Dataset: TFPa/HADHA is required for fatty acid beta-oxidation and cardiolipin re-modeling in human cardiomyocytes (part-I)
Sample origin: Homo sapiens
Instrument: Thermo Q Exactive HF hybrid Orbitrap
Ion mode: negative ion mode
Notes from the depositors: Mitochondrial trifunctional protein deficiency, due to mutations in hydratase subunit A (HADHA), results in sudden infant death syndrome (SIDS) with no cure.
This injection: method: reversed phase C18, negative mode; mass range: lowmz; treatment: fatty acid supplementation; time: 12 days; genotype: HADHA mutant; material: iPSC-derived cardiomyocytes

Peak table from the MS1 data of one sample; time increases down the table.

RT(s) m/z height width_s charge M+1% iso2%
3 114.935 2.5e6 3 - - -
3 162.838 1.2e6 3 - - -
3 232.975 2.2e6 12 1 6 -
4 114.935 2.3e6 8 1 3 49
5 116.927 3.6e6 5 - - -
6 143.915 2.1e6 9 - - -
6 134.893 1.5e6 4 - - -
11 116.927 1.6e6 10 - - -
12 141.016 3.8e6 14 - - -
21 255.822 1.2e6 1 - - -
22 119.946 1.3e6 2 - - -
22 197.807 3.2e7 2 1 2 44
22 195.810 2.5e7 2 - - -
22 146.965 1.1e7 2 - - -
22 134.893 7.7e6 2 - - -
22 160.841 7.3e6 2 - - -
22 162.838 6.9e6 2 1 3 30
22 201.801 3.0e6 2 - - -
22 153.868 2.8e6 2 - - -
22 187.860 2.6e6 2 - - -
22 189.857 1.6e6 2 - - -
22 193.815 1.5e6 2 - - -
22 172.842 1.2e6 2 - - -
22 136.890 2.4e6 2 - - -
23 242.051 1.4e6 2 - - -
23 353.049 1.2e6 2 - - -
24 215.032 2.3e7 2 - - -
24 267.074 1.5e7 2 1 10 -
24 325.184 8.4e6 2 - - -
24 311.169 3.8e6 2 - - -
24 339.200 3.3e6 2 - - -
24 303.050 3.2e6 1 - - -
24 116.927 2.3e6 2 - - -
24 377.086 1.9e6 2 - - -
24 179.055 1.3e7 2 1 6 -
24 135.030 1.2e7 2 1 6 -
24 391.289 1.2e7 2 1 23 3
24 239.077 7.9e6 2 1 8 3
24 145.061 6.9e6 1 - - -
24 180.066 5.0e6 2 - - -
24 114.055 3.5e6 2 - - -
24 187.097 3.5e6 3 1 8 -
24 151.025 3.0e6 2 - - -
24 243.062 2.3e6 2 - - -
24 214.048 1.9e6 2 - - -
24 377.273 1.9e6 2 1 19 -
24 225.061 1.5e6 2 - - -
25 130.086 1.3e7 4 1 7 -
25 181.071 6.2e6 2 - - -
25 116.070 2.6e6 2 - - -
25 239.032 1.8e6 2 - - -
25 141.016 3.7e8 3 1 5 1
25 305.023 5.4e7 1 1 9 2
25 223.020 4.4e7 2 1 7 1
25 387.026 2.9e7 1 1 11 -
25 127.000 2.8e7 1 1 4 -
25 168.066 1.9e7 4 1 8 -
25 291.007 1.4e7 2 - - -
25 469.029 1.2e7 1 - - -
25 373.010 1.1e7 1 1 9 -
25 320.997 1.0e7 2 1 9 7
25 403.000 8.3e6 2 1 10 7
25 455.014 5.8e6 1 - - -
25 209.004 5.2e6 3 1 7 -
25 485.003 4.5e6 2 - - -
25 212.090 4.3e6 3 - - -
25 171.102 3.2e6 2 - - -
25 567.007 3.1e6 1 - - -
25 388.984 2.8e6 2 - - -
25 217.002 2.8e6 2 - - -
25 470.988 2.3e6 1 - - -
25 150.055 2.1e6 4 - - -
25 358.995 2.1e6 1 - - -
25 649.010 1.9e6 1 - - -
25 552.991 1.8e6 1 - - -
25 276.992 1.8e6 3 - - -
25 440.998 1.5e6 1 - - -
25 238.994 2.6e6 3 - - -
25 306.981 2.0e6 3 1 9 -
26 156.990 2.3e7 3 1 5 7
26 127.000 2.0e7 3 1 6 1
26 142.974 1.9e6 4 - - -
27 297.134 1.2e8 3 1 17 2
27 357.155 7.7e7 3 1 20 3
27 428.229 3.8e6 3 1 18 -
27 164.071 3.6e6 4 1 10 -
27 163.060 2.5e6 3 - - -
27 149.060 1.4e6 3 - - -
27 343.140 4.1e7 3 1 17 3
27 313.129 2.7e6 3 1 20 -
27 100.932 1.6e6 3 - - -
27 203.082 1.2e6 5 - - -
28 163.033 1.7e6 2 - - -
28 112.984 1.7e6 5 - - -
29 165.978 3.5e7 2 1 7 9
29 501.177 3.9e6 2 1 30 5
29 487.161 3.8e6 2 1 25 -
30 504.151 1.2e6 2 1 26 -
30 489.213 4.1e6 3 1 28 6
30 158.974 1.5e6 6 - - -
